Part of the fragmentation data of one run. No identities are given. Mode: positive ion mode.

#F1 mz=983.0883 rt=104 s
203.055 / 37
268.960 / 47
649.411 / 31
684.933 / 32
686.981 / 36
734.479 / 36
751.915 / 36
767.102 / 30
808.844 / 37
839.367 / 33
856.870 / 50
904.567 / 50
922.018 / 100
944.918 / 34

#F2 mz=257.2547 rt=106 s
117.089 / 88
123.081 / 62
147.084 / 67
154.100 / 59
191.187 / 64
193.118 / 71
198.075 / 60
206.123 / 71
219.219 / 100
237.038 / 72
237.222 / 60
239.168 / 67
255.090 / 96
255.119 / 82

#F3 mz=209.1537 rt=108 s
84.001 / 81
93.040 / 74
100.934 / 74
112.030 / 100
141.089 / 57
153.091 / 76
156.035 / 62
167.067 / 64
170.979 / 50
179.000 / 43
189.022 / 66
191.116 / 59
196.981 / 47
207.099 / 72

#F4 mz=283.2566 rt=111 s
124.050 / 46
137.848 / 5
145.964 / 41
146.067 / 36
163.985 / 39
173.096 / 36
173.135 / 12
179.005 / 20
209.854 / 20
221.038 / 31
223.093 / 100
226.109 / 30
237.004 / 34
268.259 / 33

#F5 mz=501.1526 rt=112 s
222.081 / 30
223.102 / 33
257.061 / 34
273.763 / 35
303.131 / 29
319.229 / 31
339.998 / 40
341.276 / 34
344.899 / 32
394.144 / 32
413.252 / 33
442.306 / 40
493.218 / 41
501.157 / 100

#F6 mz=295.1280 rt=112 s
76.970 / 27
120.080 / 28
160.134 / 100
161.031 / 32
161.140 / 25
166.086 / 24
167.072 / 27
183.099 / 34
195.098 / 24
239.233 / 25
255.147 / 27
278.106 / 26
280.088 / 25
293.241 / 94

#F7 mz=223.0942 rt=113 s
109.063 / 17
124.039 / 25
133.010 / 18
161.069 / 23
166.114 / 22
168.975 / 27
170.165 / 17
177.001 / 20
179.066 / 19
203.129 / 20
206.112 / 18
221.080 / 17
221.108 / 19
223.095 / 100

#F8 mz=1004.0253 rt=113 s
370.960 / 28
427.158 / 29
462.038 / 25
486.057 / 24
518.133 / 25
526.511 / 24
527.996 / 31
558.871 / 24
590.952 / 39
745.881 / 24
801.492 / 26
818.426 / 32
943.988 / 100
944.976 / 76

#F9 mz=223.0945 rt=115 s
75.060 / 14
82.025 / 12
137.824 / 10
141.960 / 13
159.968 / 9
161.001 / 9
167.067 / 11
174.991 / 17
178.125 / 10
181.916 / 4
205.082 / 7
218.178 / 8
223.095 / 100

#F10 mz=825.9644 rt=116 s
288.064 / 93
435.108 / 100
473.746 / 76
474.457 / 76
501.143 / 75
530.051 / 76
535.099 / 65
572.079 / 58
584.805 / 65
628.531 / 78
691.747 / 87
734.539 / 64
741.145 / 64
767.108 / 60

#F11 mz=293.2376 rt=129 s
139.040 / 38
142.119 / 39
160.133 / 100
199.034 / 44
215.131 / 45
232.015 / 39
246.921 / 36
256.978 / 49
259.108 / 41
273.032 / 42
274.214 / 50
275.230 / 36
291.091 / 45
291.135 / 39

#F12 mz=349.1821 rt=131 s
110.037 / 24
125.061 / 27
131.959 / 20
139.043 / 19
153.055 / 39
154.062 / 31
179.112 / 20
185.081 / 100
186.084 / 52
219.031 / 22
239.070 / 20
292.264 / 21
329.226 / 19
349.183 / 70

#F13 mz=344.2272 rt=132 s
125.080 / 30
126.120 / 20
133.089 / 38
139.037 / 64
153.055 / 30
154.060 / 37
157.011 / 18
163.074 / 19
185.082 / 100
210.160 / 20
240.151 / 20
302.079 / 21
326.132 / 20
327.202 / 54

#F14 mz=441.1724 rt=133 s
111.070 / 24
210.082 / 25
247.146 / 17
257.023 / 22
276.105 / 20
352.203 / 18
383.085 / 19
395.216 / 19
422.200 / 20
425.210 / 22
426.344 / 21
439.135 / 38
439.194 / 24
441.175 / 100

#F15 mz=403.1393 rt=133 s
173.044 / 50
179.037 / 43
183.013 / 70
193.033 / 53
207.022 / 49
220.867 / 58
222.075 / 49
241.031 / 47
343.107 / 68
388.354 / 47
396.863 / 53
401.229 / 100
401.280 / 47
403.136 / 47

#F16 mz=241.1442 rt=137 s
112.030 / 43
123.077 / 52
125.058 / 39
140.980 / 37
171.980 / 32
175.127 / 59
183.097 / 56
205.096 / 61
207.096 / 47
207.130 / 42
223.129 / 58
225.965 / 52
239.122 / 100
241.145 / 53

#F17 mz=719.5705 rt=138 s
257.997 / 94
287.055 / 64
373.127 / 100
385.070 / 65
429.134 / 58
451.084 / 68
489.490 / 56
502.177 / 56
519.076 / 65
537.283 / 73
554.570 / 66
682.362 / 58
691.595 / 58
716.811 / 81

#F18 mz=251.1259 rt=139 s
120.086 / 11
123.028 / 11
128.060 / 13
134.107 / 8
165.021 / 8
169.090 / 8
205.983 / 8
207.042 / 8
209.080 / 7
211.999 / 10
232.075 / 10
232.160 / 15
249.105 / 12
251.124 / 100

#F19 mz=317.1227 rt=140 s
168.069 / 41
185.081 / 66
192.036 / 43
194.053 / 41
197.078 / 55
198.089 / 34
209.081 / 100
219.103 / 29
227.092 / 49
251.088 / 48
263.092 / 55
281.103 / 62
282.107 / 55
315.200 / 33

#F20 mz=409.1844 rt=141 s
87.060 / 14
132.052 / 19
144.076 / 22
187.123 / 16
189.044 / 21
268.076 / 17
278.159 / 21
361.129 / 18
365.154 / 20
369.241 / 15
387.206 / 17
391.218 / 15
407.165 / 28
409.181 / 100

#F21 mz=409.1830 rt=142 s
179.178 / 17
185.078 / 18
199.034 / 21
291.112 / 17
302.241 / 17
309.207 / 17
322.069 / 20
342.670 / 25
345.102 / 18
347.131 / 21
371.086 / 28
375.200 / 17
393.263 / 18
409.183 / 100

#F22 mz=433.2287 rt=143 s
123.085 / 41
159.110 / 38
197.090 / 35
203.046 / 43
214.233 / 55
217.135 / 46
221.077 / 36
231.169 / 67
256.133 / 40
284.125 / 100
285.134 / 53
286.044 / 50
302.134 / 96
335.853 / 47

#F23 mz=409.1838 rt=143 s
112.024 / 15
114.994 / 10
116.070 / 10
134.961 / 12
167.083 / 12
236.997 / 11
242.051 / 9
278.880 / 11
280.118 / 9
355.171 / 10
364.815 / 18
375.180 / 9
407.262 / 11
409.182 / 100

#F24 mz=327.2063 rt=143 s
96.043 / 37
97.109 / 34
116.070 / 33
119.050 / 30
121.885 / 52
127.035 / 30
181.045 / 30
249.250 / 43
267.266 / 47
285.278 / 55
286.280 / 33
291.207 / 37
325.163 / 100
325.280 / 32

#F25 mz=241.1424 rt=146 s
103.024 / 30
123.079 / 24
133.884 / 23
151.115 / 23
154.001 / 31
165.003 / 22
177.122 / 22
179.077 / 30
193.060 / 29
207.139 / 24
213.061 / 25
234.845 / 28
239.088 / 26
241.144 / 100

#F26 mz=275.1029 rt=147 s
105.068 / 59
109.098 / 52
116.049 / 52
121.102 / 47
129.053 / 51
154.067 / 48
159.093 / 60
179.120 / 63
184.083 / 100
195.100 / 52
198.972 / 51
202.087 / 52
232.118 / 56
258.079 / 97

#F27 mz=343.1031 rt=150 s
110.036 / 55
159.043 / 43
173.080 / 46
181.049 / 100
183.102 / 42
213.090 / 46
231.012 / 44
243.139 / 45
244.080 / 65
250.074 / 58
283.140 / 46
300.127 / 44
329.139 / 55
341.161 / 85

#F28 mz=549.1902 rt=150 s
113.966 / 42
176.070 / 40
213.003 / 40
323.116 / 45
335.153 / 45
440.475 / 45
470.991 / 42
510.492 / 37
518.001 / 41
527.013 / 40
527.511 / 40
547.595 / 37
547.674 / 38
549.194 / 100

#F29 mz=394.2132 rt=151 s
123.046 / 36
193.060 / 31
197.076 / 35
216.104 / 39
221.076 / 27
225.035 / 32
251.009 / 31
283.063 / 30
283.107 / 30
294.124 / 34
317.819 / 28
329.179 / 29
392.277 / 28
394.207 / 100

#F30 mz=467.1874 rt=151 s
156.001 / 10
161.120 / 6
181.043 / 6
210.108 / 7
265.148 / 6
267.109 / 6
267.153 / 9
306.689 / 10
370.945 / 7
372.157 / 7
414.673 / 6
424.718 / 8
464.175 / 7
467.190 / 100

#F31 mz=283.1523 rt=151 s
97.034 / 13
103.075 / 9
128.022 / 11
147.113 / 11
161.049 / 12
209.094 / 10
226.228 / 10
232.066 / 11
236.058 / 12
242.079 / 10
251.082 / 10
265.143 / 13
281.134 / 20
283.151 / 100

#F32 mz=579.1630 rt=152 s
110.073 / 31
155.015 / 26
155.050 / 27
193.049 / 26
214.997 / 33
241.136 / 33
279.981 / 37
283.143 / 30
295.127 / 26
321.145 / 29
323.145 / 33
520.241 / 27
560.189 / 33
579.166 / 100

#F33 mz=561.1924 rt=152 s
133.049 / 51
162.074 / 51
163.033 / 38
203.012 / 49
249.128 / 42
265.093 / 38
265.139 / 42
292.175 / 50
301.107 / 48
309.123 / 51
437.161 / 41
545.255 / 64
550.958 / 54
561.193 / 100

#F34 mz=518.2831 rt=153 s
159.118 / 23
186.120 / 21
210.149 / 27
217.126 / 24
237.135 / 22
281.088 / 22
286.074 / 23
343.083 / 22
435.677 / 23
480.218 / 23
490.926 / 29
503.908 / 27
512.283 / 30
518.280 / 100

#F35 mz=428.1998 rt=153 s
118.088 / 39
125.009 / 38
145.102 / 43
184.076 / 65
228.106 / 47
236.143 / 42
251.085 / 40
265.139 / 100
266.164 / 49
294.124 / 45
382.213 / 49
426.138 / 43
426.249 / 47
428.199 / 71

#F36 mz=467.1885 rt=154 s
119.048 / 9
120.079 / 9
136.989 / 9
209.048 / 9
210.111 / 10
213.197 / 10
239.119 / 11
269.087 / 9
283.154 / 9
343.205 / 9
378.085 / 9
380.076 / 9
456.277 / 9
467.185 / 100

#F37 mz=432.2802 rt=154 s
133.086 / 15
163.054 / 16
177.104 / 15
202.981 / 13
206.098 / 13
309.188 / 17
327.207 / 29
369.107 / 15
389.099 / 13
402.109 / 16
415.253 / 100
416.260 / 24
423.214 / 13
432.281 / 47

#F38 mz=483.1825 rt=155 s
123.039 / 8
225.974 / 7
263.150 / 7
267.097 / 8
315.120 / 18
397.081 / 7
419.102 / 8
427.829 / 8
456.128 / 8
480.192 / 7
480.960 / 9
481.114 / 11
481.150 / 7
483.183 / 100

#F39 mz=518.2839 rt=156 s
247.109 / 39
281.141 / 29
289.085 / 32
295.108 / 30
311.212 / 32
349.174 / 39
383.062 / 31
384.961 / 31
389.186 / 48
439.983 / 34
444.112 / 34
480.100 / 30
513.884 / 30
518.278 / 100

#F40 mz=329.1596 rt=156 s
107.050 / 100
123.043 / 60
167.989 / 60
171.086 / 60
197.051 / 56
203.115 / 53
215.020 / 90
233.089 / 54
251.139 / 51
254.122 / 53
259.079 / 59
269.109 / 60
269.138 / 58
275.174 / 57

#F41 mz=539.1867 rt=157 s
107.046 / 35
127.040 / 39
149.055 / 35
181.048 / 36
191.105 / 46
248.083 / 35
263.063 / 38
283.157 / 50
299.163 / 40
343.950 / 35
498.489 / 96
513.658 / 39
532.303 / 45
539.193 / 100

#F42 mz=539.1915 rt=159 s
154.154 / 27
189.096 / 27
194.086 / 33
279.159 / 30
280.144 / 27
313.093 / 30
329.136 / 28
347.152 / 27
355.667 / 27
442.491 / 36
452.010 / 30
491.231 / 28
533.778 / 37
539.190 / 100

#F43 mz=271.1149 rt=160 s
99.889 / 11
130.977 / 10
134.066 / 10
157.064 / 11
167.142 / 10
200.086 / 10
220.066 / 11
225.866 / 10
233.095 / 11
235.148 / 10
257.135 / 10
269.090 / 10
269.158 / 19
271.117 / 100

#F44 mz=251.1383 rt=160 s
94.081 / 13
132.105 / 19
141.067 / 13
146.041 / 14
157.084 / 28
158.090 / 13
168.136 / 14
173.101 / 14
177.093 / 15
185.118 / 19
191.105 / 100
192.109 / 14
213.112 / 24
231.123 / 29

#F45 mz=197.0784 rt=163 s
95.863 / 5
118.077 / 36
123.043 / 21
144.154 / 20
147.991 / 39
163.071 / 48
173.979 / 28
178.008 / 44
195.059 / 25
195.139 / 40
197.079 / 100

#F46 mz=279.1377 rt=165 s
115.064 / 39
128.067 / 37
133.031 / 41
143.019 / 38
160.973 / 38
176.059 / 41
176.948 / 33
203.078 / 45
211.075 / 42
222.063 / 36
225.090 / 100
226.094 / 33
258.087 / 36
279.140 / 73

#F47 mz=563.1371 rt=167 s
208.114 / 21
238.068 / 20
290.175 / 21
291.095 / 19
297.009 / 24
335.175 / 21
362.147 / 20
433.026 / 19
454.116 / 26
527.584 / 22
547.250 / 21
559.713 / 20
560.312 / 25
563.138 / 100

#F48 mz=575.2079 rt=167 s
145.066 / 42
181.050 / 44
191.113 / 38
233.107 / 47
239.042 / 38
298.059 / 43
301.021 / 38
319.016 / 42
445.262 / 38
478.741 / 38
519.121 / 40
526.502 / 43
542.508 / 39
575.213 / 100

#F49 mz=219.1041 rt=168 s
95.008 / 38
115.055 / 42
122.103 / 56
125.132 / 43
140.067 / 52
147.077 / 39
159.073 / 41
173.059 / 40
174.082 / 49
183.099 / 40
189.089 / 50
200.229 / 42
202.032 / 53
217.106 / 100

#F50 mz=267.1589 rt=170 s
78.070 / 7
113.092 / 7
123.088 / 8
129.071 / 8
141.072 / 9
155.055 / 12
175.089 / 8
207.096 / 9
209.111 / 9
247.096 / 9
249.109 / 19
265.108 / 13
265.145 / 21
267.156 / 100

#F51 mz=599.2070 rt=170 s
112.051 / 85
113.071 / 82
177.077 / 79
237.056 / 71
356.414 / 94
400.148 / 77
415.208 / 76
436.113 / 74
459.155 / 71
472.556 / 79
529.817 / 80
535.135 / 74
565.037 / 100
597.633 / 88

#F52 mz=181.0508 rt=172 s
75.942 / 12
93.067 / 9
95.084 / 7
108.018 / 9
113.964 / 8
123.004 / 11
126.066 / 10
127.116 / 10
147.014 / 9
151.113 / 7
162.064 / 7
163.880 / 8
165.057 / 10
181.049 / 100

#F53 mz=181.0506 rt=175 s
91.909 / 11
97.977 / 11
125.056 / 11
136.050 / 15
137.096 / 11
138.053 / 13
139.154 / 10
141.958 / 12
142.028 / 10
149.043 / 14
150.063 / 13
159.975 / 15
161.092 / 10
181.049 / 100

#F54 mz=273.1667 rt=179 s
154.073 / 41
159.095 / 45
164.061 / 39
179.013 / 52
184.237 / 45
193.065 / 47
215.119 / 44
221.124 / 42
229.008 / 43
230.097 / 43
231.085 / 40
235.138 / 46
271.092 / 43
273.170 / 100

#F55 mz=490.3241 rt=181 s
103.059 / 40
201.125 / 59
245.078 / 37
265.165 / 35
267.160 / 100
309.130 / 34
315.033 / 34
327.056 / 38
357.011 / 38
386.278 / 43
407.161 / 34
413.247 / 37
487.273 / 48
490.318 / 37

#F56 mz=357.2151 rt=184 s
140.154 / 48
165.067 / 48
175.102 / 47
183.107 / 47
227.177 / 88
230.133 / 55
243.018 / 45
250.144 / 56
254.144 / 46
286.122 / 66
299.063 / 47
299.183 / 48
325.101 / 47
355.172 / 100

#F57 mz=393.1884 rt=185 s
135.060 / 35
167.031 / 30
172.058 / 37
201.128 / 32
202.774 / 42
238.015 / 30
261.161 / 30
277.115 / 34
311.233 / 31
313.114 / 35
313.146 / 32
357.207 / 34
375.176 / 39
393.189 / 100

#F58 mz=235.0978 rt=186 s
116.061 / 52
117.084 / 48
125.091 / 50
128.065 / 45
175.126 / 39
180.120 / 45
190.072 / 43
192.179 / 39
197.118 / 100
198.069 / 40
205.085 / 61
208.048 / 42
219.104 / 54
224.057 / 43

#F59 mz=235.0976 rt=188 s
111.078 / 40
117.067 / 45
120.051 / 45
138.044 / 40
145.066 / 49
147.077 / 41
155.042 / 46
169.056 / 39
173.061 / 63
197.118 / 41
203.069 / 100
205.088 / 44
207.067 / 43
217.086 / 49

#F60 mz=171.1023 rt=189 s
89.945 / 55
97.111 / 70
102.049 / 62
115.052 / 70
125.098 / 100
126.104 / 60
130.968 / 56
131.000 / 71
131.078 / 29
132.009 / 58

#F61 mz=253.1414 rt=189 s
101.063 / 15
107.089 / 12
123.081 / 12
151.115 / 12
160.061 / 15
175.152 / 11
185.008 / 13
193.082 / 14
208.091 / 18
215.090 / 12
219.096 / 12
229.970 / 15
251.130 / 15
253.142 / 100

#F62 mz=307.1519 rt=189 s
124.951 / 10
156.981 / 13
173.132 / 11
187.022 / 11
201.114 / 10
227.066 / 12
227.121 / 12
232.084 / 12
249.114 / 12
250.159 / 12
265.142 / 12
291.088 / 10
305.140 / 27
307.152 / 100

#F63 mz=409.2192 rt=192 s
159.086 / 34
161.044 / 40
181.054 / 33
209.084 / 31
231.067 / 29
252.026 / 32
259.171 / 34
302.030 / 33
329.096 / 33
331.125 / 37
351.255 / 30
365.077 / 38
407.215 / 81
409.216 / 100

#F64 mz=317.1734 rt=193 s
105.081 / 40
107.048 / 100
133.065 / 60
139.075 / 49
161.092 / 67
179.847 / 46
188.120 / 45
207.142 / 43
213.218 / 44
220.109 / 43
235.089 / 40
283.090 / 60
301.111 / 48
315.218 / 54

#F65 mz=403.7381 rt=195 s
175.925 / 69
217.085 / 68
221.148 / 81
238.092 / 63
297.115 / 76
298.169 / 60
325.155 / 62
357.681 / 64
359.090 / 68
369.176 / 65
385.911 / 68
395.722 / 67
400.236 / 100
401.256 / 67

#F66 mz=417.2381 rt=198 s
117.973 / 95
167.069 / 88
201.075 / 85
205.095 / 80
210.120 / 85
211.093 / 100
231.179 / 90
232.124 / 85
284.162 / 86
320.172 / 81
371.109 / 83
392.747 / 90
397.212 / 81
415.735 / 100

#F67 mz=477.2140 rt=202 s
183.078 / 51
185.105 / 54
195.073 / 54
223.073 / 54
223.102 / 53
233.108 / 47
279.138 / 78
284.146 / 52
284.203 / 55
297.148 / 100
322.097 / 52
381.163 / 55
405.104 / 52
457.208 / 49

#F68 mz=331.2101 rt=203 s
105.034 / 35
141.091 / 40
145.016 / 37
157.096 / 34
163.076 / 35
181.066 / 39
182.056 / 34
253.085 / 44
257.074 / 36
259.133 / 44
285.099 / 35
288.997 / 34
329.185 / 69
331.211 / 100

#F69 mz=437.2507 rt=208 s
131.046 / 38
181.053 / 41
219.028 / 33
314.115 / 43
343.153 / 37
376.175 / 34
393.117 / 41
394.120 / 41
408.865 / 36
421.280 / 37
435.207 / 54
435.220 / 37
435.234 / 79
437.249 / 100

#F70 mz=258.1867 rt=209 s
113.149 / 73
144.056 / 61
155.139 / 61
158.992 / 69
191.906 / 64
193.060 / 73
200.049 / 80
200.097 / 77
207.073 / 64
215.155 / 61
215.207 / 66
216.139 / 100
232.139 / 68
256.060 / 85

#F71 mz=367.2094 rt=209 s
149.055 / 17
157.108 / 19
163.071 / 22
172.087 / 20
183.072 / 17
193.013 / 17
195.098 / 19
242.082 / 19
247.168 / 27
252.130 / 23
276.059 / 17
340.140 / 18
365.193 / 100
367.209 / 89

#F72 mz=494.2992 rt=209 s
133.085 / 63
135.130 / 79
199.914 / 75
206.049 / 69
211.104 / 61
239.005 / 65
350.011 / 68
359.033 / 82
377.195 / 65
383.124 / 82
421.174 / 63
437.236 / 61
473.198 / 68
494.301 / 100

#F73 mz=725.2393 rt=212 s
86.054 / 17
91.056 / 24
181.044 / 31
227.076 / 16
240.136 / 18
245.126 / 17
249.146 / 18
261.113 / 18
325.100 / 16
337.397 / 16
477.539 / 17
641.489 / 19
721.859 / 24
725.244 / 100

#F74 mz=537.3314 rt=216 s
145.030 / 69
177.051 / 67
187.109 / 61
243.087 / 64
313.216 / 72
323.152 / 63
333.087 / 66
334.137 / 78
400.120 / 70
471.656 / 85
518.282 / 70
520.941 / 82
534.182 / 69
535.295 / 100

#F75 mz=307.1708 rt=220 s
103.055 / 47
105.073 / 41
105.113 / 48
107.050 / 35
109.067 / 74
132.048 / 35
139.049 / 34
174.098 / 43
245.151 / 35
246.149 / 40
247.180 / 37
273.187 / 39
305.137 / 100
305.172 / 74

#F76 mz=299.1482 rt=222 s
125.029 / 30
155.095 / 29
159.988 / 32
165.072 / 36
187.047 / 33
188.112 / 36
193.102 / 30
221.117 / 33
238.221 / 29
239.242 / 29
246.053 / 30
280.085 / 36
283.090 / 31
299.147 / 100

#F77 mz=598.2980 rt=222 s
107.052 / 31
125.145 / 28
155.090 / 30
184.072 / 42
187.115 / 28
193.060 / 32
240.105 / 30
250.194 / 32
258.999 / 28
335.167 / 28
369.230 / 45
418.226 / 29
522.664 / 30
598.304 / 100

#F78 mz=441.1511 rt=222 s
102.065 / 13
123.044 / 12
156.106 / 13
177.114 / 18
181.088 / 13
221.139 / 18
260.121 / 11
295.159 / 11
353.182 / 12
438.257 / 16
439.178 / 21
439.225 / 15
439.254 / 19
441.150 / 100

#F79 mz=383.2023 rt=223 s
123.038 / 58
133.074 / 47
209.117 / 51
227.049 / 46
266.112 / 48
266.147 / 59
322.233 / 59
327.178 / 47
333.152 / 52
350.189 / 52
368.213 / 94
381.155 / 61
381.195 / 65
383.199 / 100

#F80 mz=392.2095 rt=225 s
125.031 / 54
181.048 / 66
203.086 / 70
227.123 / 61
229.023 / 62
237.059 / 70
250.077 / 58
277.111 / 58
335.667 / 58
335.747 / 67
357.199 / 56
376.071 / 65
390.253 / 68
392.209 / 100

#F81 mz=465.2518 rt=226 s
131.048 / 50
199.127 / 79
223.147 / 53
244.143 / 58
245.152 / 48
251.125 / 85
265.161 / 51
307.167 / 63
349.180 / 100
375.188 / 48
415.139 / 53
421.186 / 62
461.905 / 71
463.239 / 55

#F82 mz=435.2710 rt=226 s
121.065 / 62
151.076 / 63
181.061 / 72
265.139 / 68
318.103 / 70
332.121 / 63
335.094 / 64
347.113 / 66
358.091 / 67
394.247 / 63
421.280 / 63
426.113 / 68
433.218 / 95
433.246 / 100

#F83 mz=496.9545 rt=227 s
113.069 / 45
254.140 / 43
289.115 / 46
345.091 / 46
366.131 / 45
366.226 / 66
405.268 / 50
475.046 / 45
477.278 / 45
491.261 / 50
491.963 / 48
494.296 / 63
495.273 / 100
496.949 / 87

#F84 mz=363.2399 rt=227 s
150.876 / 74
167.069 / 83
181.093 / 100
192.220 / 86
193.121 / 86
214.087 / 90
245.002 / 98
245.092 / 76
250.080 / 86
272.158 / 78
283.153 / 79
309.168 / 84
326.210 / 91
327.210 / 78

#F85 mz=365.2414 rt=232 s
189.058 / 58
226.010 / 54
294.210 / 68
305.033 / 100
307.156 / 74
321.141 / 64
349.188 / 58
353.123 / 56
353.310 / 66
356.211 / 55
357.113 / 64
363.176 / 79
363.219 / 99
365.237 / 85

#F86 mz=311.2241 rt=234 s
109.100 / 39
128.072 / 44
133.976 / 44
141.027 / 40
175.149 / 44
189.130 / 49
193.163 / 71
202.151 / 47
209.116 / 42
219.016 / 39
223.105 / 40
275.196 / 68
309.161 / 40
309.205 / 100

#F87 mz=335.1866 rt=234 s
107.046 / 50
121.095 / 33
131.052 / 41
167.067 / 46
187.144 / 34
210.108 / 32
231.139 / 31
241.751 / 43
279.123 / 32
291.193 / 37
292.999 / 37
319.140 / 33
333.170 / 100
333.196 / 64

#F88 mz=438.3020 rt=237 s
94.071 / 44
140.025 / 53
149.060 / 54
247.081 / 46
250.087 / 58
385.242 / 47
408.142 / 49
416.124 / 49
421.227 / 52
433.022 / 46
435.240 / 45
435.271 / 100
436.240 / 76
436.289 / 47

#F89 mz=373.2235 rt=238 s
147.082 / 32
157.094 / 38
179.090 / 29
209.048 / 29
233.104 / 32
242.058 / 36
279.189 / 31
337.214 / 34
346.135 / 30
357.192 / 30
367.137 / 29
371.164 / 30
371.197 / 29
373.219 / 100

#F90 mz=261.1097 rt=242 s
93.097 / 8
124.985 / 79
128.994 / 65
130.066 / 80
137.124 / 26
157.096 / 71
186.133 / 39
191.028 / 64
204.897 / 67
207.079 / 79
211.108 / 77
232.112 / 58
245.158 / 76
261.110 / 100

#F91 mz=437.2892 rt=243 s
113.062 / 11
158.073 / 14
195.031 / 12
209.068 / 12
308.200 / 15
357.181 / 15
405.176 / 13
419.235 / 12
423.239 / 15
426.225 / 17
434.245 / 19
435.229 / 39
435.273 / 35
437.284 / 100

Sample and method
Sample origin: Homo sapiens
Acquired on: maXis
Clinical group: healthy
Method: electrospray ionization (positive), C18 reverse phase, maXis Impact
Extract: ethanol-water (1:1)
Material: skin swab
Title: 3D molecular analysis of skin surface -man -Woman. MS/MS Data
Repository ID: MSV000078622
